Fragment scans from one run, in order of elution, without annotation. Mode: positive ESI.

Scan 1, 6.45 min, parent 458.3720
strong (>30%): 315.181 441.319
medium (5-30%): 103.053 117.093 121.064 131.088 145.104 165.093 181.083 194.988 215.147 227.125 247.207 253.217 261.181 267.270 272.164 291.237 292.233 294.870 301.275 316.185 319.185 335.262 339.880 351.165 359.226 363.315 369.164 370.164 387.171 390.220 397.298 412.284 415.193 442.321

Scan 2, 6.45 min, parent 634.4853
strong (>30%): 108.051 115.049 117.067 121.102 123.114 133.086 165.909 199.034 209.124 211.133 226.862 231.961 265.164 283.264 296.203 299.180 319.216 362.682 404.231 413.849 492.292 503.316 538.339 548.107 567.016 573.395 588.081 613.099 617.429 618.418 632.429
medium (5-30%): 177.107 247.202 337.101 491.275 631.437

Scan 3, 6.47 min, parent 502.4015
strong (>30%): 359.207 407.336 485.347 486.350
medium (5-30%): 105.069 121.063 133.086 147.077 165.090 177.110 210.119 221.140 235.136 247.206 291.228 292.237 335.255 360.211 408.340 424.363 487.353
weak (<5%): 101.061 113.998 124.076 132.110 209.139 217.147 325.991 336.269 361.227 372.854 406.232 419.221 441.370 467.330 483.296

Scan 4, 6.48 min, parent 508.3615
strong (>30%): 429.318
medium (5-30%): 425.365 430.321 431.321
weak (<5%): 125.094 141.059 243.160 327.209 333.805 397.091 407.334 408.340 414.755 417.253 424.370 455.376 485.818 498.844 499.394 506.676

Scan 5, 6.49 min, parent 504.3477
strong (>30%): 407.336
medium (5-30%): 133.086 177.112 301.275 359.205 408.339 424.364 485.345 486.348
weak (<5%): 111.982 124.992 131.070 136.079 143.005 143.086 155.073 165.091 166.093 218.124 221.135 236.134 239.149 240.151 291.233 292.227 333.054 336.265 360.206 409.350 410.345 412.261 425.368 426.373 487.354 498.856 502.373

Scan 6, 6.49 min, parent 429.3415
strong (>30%): 119.085 155.102 177.113 191.110 205.019 243.148 311.289 324.324 333.299 348.994 427.398

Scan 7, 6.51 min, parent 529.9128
strong (>30%): 98.989 231.162 232.131 242.154 243.156 335.187 338.233 343.269 404.267 411.306 412.310 436.771 451.361 452.395 510.003 512.354 520.875 521.370 522.847 523.344 523.846 526.432 527.256 527.387 527.436 528.379
medium (5-30%): 332.158 378.941 389.769 439.255 457.356 471.308 497.318 498.857 526.805 527.311

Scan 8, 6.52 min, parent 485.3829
strong (>30%): 407.337 476.843 477.345 479.324 479.825
medium (5-30%): 99.114 102.065 112.087 124.990 133.086 177.115 183.211 199.131 221.135 254.148 276.128 276.159 313.231 316.219 327.202 373.254 382.284 384.231 392.754 393.735 400.112 401.792 408.331 433.325 445.225 477.843 478.350 482.406 483.307 483.416 483.857

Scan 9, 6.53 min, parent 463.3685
strong (>30%): 454.831 455.333 457.309
medium (5-30%): 102.065 119.091 133.086 163.905 177.110 221.147 232.133 243.159 257.246 261.204 289.162 313.750 314.746 328.267 362.722 373.213 377.209 397.238 410.805 445.049 446.318 446.818 447.313 455.830 456.336 457.807

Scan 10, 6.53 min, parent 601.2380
strong (>30%): 105.033 133.083 149.064 164.080 213.128 231.062 238.117 245.151 246.929 259.084 265.126 283.261 343.121 355.265 372.156 393.199 402.207 415.255 416.255 417.099 473.346 474.342 474.672 500.270 502.184 507.267 519.366 522.297 531.259 583.441 586.453 593.909 595.447

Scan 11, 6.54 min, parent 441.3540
strong (>30%): 432.816 433.319 435.295
medium (5-30%): 133.086 309.192 340.211 421.346 424.305 424.803 433.816 435.795
weak (<5%): 165.095 177.111 199.125 213.220 252.171 254.146 257.250 258.246 292.237 301.268 335.758 348.728 351.199 351.699 361.925 378.225 401.812 422.356 436.300 436.792 437.232 439.267 439.388 439.828

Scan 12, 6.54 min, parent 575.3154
strong (>30%): 121.065 133.083 142.942 149.063 149.097 151.036 163.076 173.115 188.101 189.041 221.141 239.085 243.126 261.111 265.102 265.165 270.177 275.192 283.107 283.263 287.158 321.216 345.231 365.148 401.211 455.330 457.364 471.332 486.760 493.357 496.417 509.262 515.210 558.639 565.393 573.354

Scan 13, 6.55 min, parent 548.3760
strong (>30%): 451.364 468.389
medium (5-30%): 124.085 133.087 137.130 177.115 213.157 218.118 221.136 253.134 258.264 265.180 283.139 283.177 301.263 403.237 452.368 469.392 470.394 473.343 530.372 545.346 546.362
weak (<5%): 213.212 288.905 299.236 302.280 304.188 357.236 363.303 370.256 389.231 461.510 479.479 530.407 538.833

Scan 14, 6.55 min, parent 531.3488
strong (>30%): 451.362
medium (5-30%): 133.086 135.085 162.105 177.110 178.126 179.120 186.118 203.099 213.217 223.129 231.095 239.154 257.244 265.184 284.177 301.273 309.208 311.288 323.837 337.119 407.343 413.206 418.672 425.309 446.775 452.373 453.368 454.375 469.368 511.422 511.746 515.377 528.444 529.162 529.352

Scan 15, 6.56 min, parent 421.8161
strong (>30%): 133.085 411.295 413.280 413.779
medium (5-30%): 163.099 173.083 177.111 188.098 188.106 191.126 210.121 239.150 269.217 289.177 301.272 318.194 328.873 329.190 329.689 338.241 340.713 353.178 363.311 388.784 402.289 407.337 410.414 410.806 411.351 411.804 414.279 415.262 419.173 419.279 419.823 420.286

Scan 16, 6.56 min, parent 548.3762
strong (>30%): 451.360 468.388 469.393
medium (5-30%): 95.084 133.086 163.073 184.122 205.107 241.146 253.214 255.236 257.252 265.189 271.260 283.175 287.154 288.132 348.968 403.496 407.331 418.217 437.313 452.367 453.068 463.258 470.387 473.339 507.316 520.331 529.374 530.361 545.357 546.353 546.647

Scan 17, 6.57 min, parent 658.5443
strong (>30%): 133.087 175.101 257.181 354.236 480.830 641.482 642.493 643.492 656.045 656.732
medium (5-30%): 131.075 140.079 169.125 203.102 219.076 239.811 266.163 279.820 280.992 283.263 284.912 296.152 309.030 321.904 365.205 369.117 393.207 415.244 459.274 467.316 575.285 643.875 650.917 656.488 656.885

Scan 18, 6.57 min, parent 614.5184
strong (>30%): 283.263 597.456 598.461
medium (5-30%): 125.057 133.087 146.086 154.998 163.024 163.147 175.106 177.107 178.118 179.178 181.193 189.047 195.060 210.795 233.070 234.079 239.094 255.235 261.174 265.165 281.039 281.246 315.302 321.117 337.100 353.226 396.233 401.259 414.926 424.293 473.123 583.630 594.366

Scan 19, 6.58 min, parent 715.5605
strong (>30%): 117.091 133.085 157.123 177.111 213.220 215.163 219.123 221.138 257.247 265.163 301.271 309.192 697.512
medium (5-30%): 158.126 179.129 205.863 233.180 266.163 271.967 273.207 283.261 302.274 307.256 311.299 313.890 327.199 353.216 363.310 415.254 433.221 518.917 547.328 563.372 671.493 677.441 698.508

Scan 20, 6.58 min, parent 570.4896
strong (>30%): 553.433
medium (5-30%): 133.084 145.016 166.091 175.001 177.110 199.124 207.137 215.124 221.138 223.161 237.222 255.237 265.162 271.259 276.151 283.163 289.193 306.787 307.257 309.184 315.287 356.218 371.228 466.382 495.393 524.849 535.009 539.498 554.440 555.438

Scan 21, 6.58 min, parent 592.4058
strong (>30%): 495.389 512.418 513.419
medium (5-30%): 133.086 266.133 283.261 284.268 301.275 327.199 496.396 497.391 514.427 517.370 590.422
weak (<5%): 111.075 159.097 177.108 195.099 211.156 221.139 223.022 257.251 262.133 265.172 283.179 315.286 370.172 407.347 448.297 481.663 512.547 520.349 547.446 569.210 571.836 573.400

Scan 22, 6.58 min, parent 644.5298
strong (>30%): 301.276 459.275 627.468 628.472
medium (5-30%): 133.085 155.105 169.196 177.117 178.119 200.141 213.225 219.126 221.136 257.246 265.166 277.110 283.260 284.274 291.215 309.201 337.108 397.242 417.237 441.263 460.281 495.389 507.276 517.370 539.406 547.339 561.396 562.410 567.312 617.015 625.362 641.480

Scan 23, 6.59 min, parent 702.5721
strong (>30%): 133.082 157.119 163.078 177.111 200.135 283.263 323.172 365.129 382.253 397.238 503.312 663.429 682.075 685.513 700.732
medium (5-30%): 89.062 233.176 279.142 283.173 353.222 360.233 360.709 364.229 535.428 606.438 619.315 620.310 628.749 642.146 674.722 682.542 694.461 697.074 700.359 700.438 700.532

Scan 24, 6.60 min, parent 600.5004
strong (>30%): 133.086 517.370 518.373 583.441
medium (5-30%): 117.091 173.154 177.111 213.217 221.139 257.248 265.162 283.260 301.273 309.194 389.330 415.256 416.260 539.412 540.424 584.444 585.448
weak (<5%): 122.859 188.092 223.150 231.192 311.256 327.201 349.185 413.044 451.368 495.404 519.372 575.698 586.440 596.884 598.466

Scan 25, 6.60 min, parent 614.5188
strong (>30%): 115.113 173.153 231.192 233.173 597.456 598.462
medium (5-30%): 111.041 117.089 145.018 149.037 159.137 173.096 189.046 207.052 221.141 232.210 233.068 289.240 290.241 291.223 301.002 307.246 309.195 323.182 329.204 337.035 337.102 357.232 367.266 415.258 481.257 499.360 510.395 534.347 602.927 612.454

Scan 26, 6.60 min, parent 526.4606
strong (>30%): 509.403
medium (5-30%): 113.129 133.086 155.127 165.911 177.109 195.124 201.132 208.142 239.241 252.164 255.220 271.102 271.823 284.177 309.181 312.050 315.288 327.199 328.207 341.241 355.306 395.054 406.745 421.344 430.395 445.103 463.819 465.375 477.748 485.409 490.019 505.298 509.477 510.405 511.409

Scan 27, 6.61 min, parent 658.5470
strong (>30%): 561.396 562.396
medium (5-30%): 100.989 107.008 111.071 124.074 125.061 133.084 137.067 160.950 163.028 189.043 195.068 207.055 221.143 233.068 233.173 251.081 257.244 265.166 274.198 283.264 284.271 285.268 313.203 315.198 359.316 418.179 426.252 457.308 477.352 543.386 586.529 641.481 642.487 643.493

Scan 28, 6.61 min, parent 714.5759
strong (>30%): 133.085 157.118 175.129 177.115 193.143 195.124 243.123 256.236 261.081 267.166 268.822 270.147 283.263 308.261 311.204 353.211 408.230 423.310 438.276 520.335 608.392 617.735 620.382 644.369 647.714 653.917 678.331 681.374 705.107
medium (5-30%): 181.091 255.230 291.215 311.295 345.301 360.856 692.368

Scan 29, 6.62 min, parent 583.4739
strong (>30%): 133.086 177.112 221.137 257.249 301.272 415.254
medium (5-30%): 111.116 125.134 131.070 134.089 161.120 169.194 175.093 178.114 179.133 210.120 213.222 214.222 233.179 239.146 255.233 265.162 283.173 283.269 287.147 302.176 302.275 309.192 371.233 375.196 416.267 483.278 495.397 539.416 540.417 568.409

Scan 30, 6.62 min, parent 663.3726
strong (>30%): 283.261 543.389 544.389
medium (5-30%): 111.041 133.085 142.941 151.033 177.114 199.132 221.130 222.142 239.088 254.144 258.154 266.227 284.271 287.150 319.222 329.872 363.249 371.228 374.865 403.300 437.440 481.258 489.905 499.355 540.361 545.389 546.390 559.377 562.412 578.377 583.434 660.514 661.724

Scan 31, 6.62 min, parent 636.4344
strong (>30%): 539.413 556.440 557.443
medium (5-30%): 113.138 125.054 133.085 137.129 178.134 212.128 219.132 239.235 283.264 289.166 321.241 369.946 382.918 394.848 406.220 437.233 439.284 450.784 463.305 512.285 525.377 531.226 540.414 541.423 558.446 561.395 621.799 622.895 630.734 631.424 633.421 634.373 634.423

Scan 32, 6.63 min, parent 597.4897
strong (>30%): 583.440
medium (5-30%): 117.089 133.085 169.194 173.154 177.113 221.137 231.197 257.246 265.162 283.176 283.264 301.273 309.194 415.251 451.371 517.373 539.414 584.444
weak (<5%): 89.062 115.110 131.072 161.118 175.131 189.154 213.215 232.205 255.238 258.248 289.233 295.871 327.196 353.220 364.316 371.228 433.347

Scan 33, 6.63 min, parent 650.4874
strong (>30%): 283.262 337.102
medium (5-30%): 102.073 168.105 177.117 178.110 193.110 195.088 199.126 210.112 213.146 232.130 243.116 243.157 299.862 300.196 321.105 327.241 336.155 338.233 355.175 393.235 421.242 472.310 562.768 563.197 574.287 577.660 608.386 613.414 631.369 639.020 639.739 645.403 647.049 647.754

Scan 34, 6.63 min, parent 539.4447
strong (>30%): 133.085 177.112 213.220 221.138 257.247 371.228
medium (5-30%): 99.120 113.141 116.077 117.092 126.983 131.070 134.090 135.102 169.196 172.125 175.098 205.148 221.185 222.146 239.148 254.144 258.246 265.159 283.170 283.257 301.277 327.204 353.214 353.268 363.319 451.352 495.393 496.289 496.397 498.493

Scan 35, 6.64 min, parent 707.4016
strong (>30%): 283.263 587.412 588.419
medium (5-30%): 107.006 133.088 174.157 177.119 195.055 219.123 239.086 277.835 284.191 285.126 285.190 287.149 296.932 309.126 331.173 348.166 499.364 543.383 583.386 589.415 605.420 606.422 607.427 627.472 628.470 646.672 671.343 671.400 686.508 697.441 699.449 702.939 705.421

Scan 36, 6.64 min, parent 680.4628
strong (>30%): 600.468 601.472
medium (5-30%): 89.060 119.087 133.086 145.021 170.088 177.114 214.803 216.143 254.141 271.152 283.260 285.267 336.064 337.102 338.014 341.267 365.137 389.321 394.212 397.247 415.252 436.185 495.337 583.442 584.442 605.418 613.341 656.044 671.127 675.109 675.440 676.758 677.441 678.942

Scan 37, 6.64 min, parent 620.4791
strong (>30%): 133.085 221.138 283.264
medium (5-30%): 113.062 132.103 205.104 243.138 281.245 284.266 288.895 293.860 295.690 331.676 332.172 332.963 337.166 340.159 349.272 355.274 371.238 379.723 411.325 448.301 479.235 519.841 525.288 539.415 540.426 548.805 577.359 581.705 604.016 608.378 610.400 616.382 616.985

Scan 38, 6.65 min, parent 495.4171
strong (>30%): 133.086 177.112 213.221 221.139 257.248 301.274 327.199 451.360
medium (5-30%): 111.117 112.123 117.091 166.093 169.194 175.098 175.132 178.112 186.129 222.139 239.152 239.239 258.251 283.175 302.279 305.156 320.187 323.225 328.203 341.153 364.778 384.241 395.224 407.333 410.205 435.334 469.269 486.345

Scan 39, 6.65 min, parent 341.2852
strong (>30%): 105.033 163.075
medium (5-30%): 98.971 211.202 237.976 327.273 339.107 339.298

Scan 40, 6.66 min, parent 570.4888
strong (>30%): 371.228 553.430 554.437
medium (5-30%): 113.106 117.086 121.063 133.083 134.092 177.109 179.892 183.204 184.106 207.108 221.139 239.150 239.232 243.213 271.262 297.239 298.242 309.189 315.169 315.290 316.296 321.091 327.200 370.256 372.241 381.915 426.207 509.406 525.300 551.828 567.996 568.342 568.390

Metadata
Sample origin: Homo sapiens
Mass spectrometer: maXis
Material: skin swab
Study: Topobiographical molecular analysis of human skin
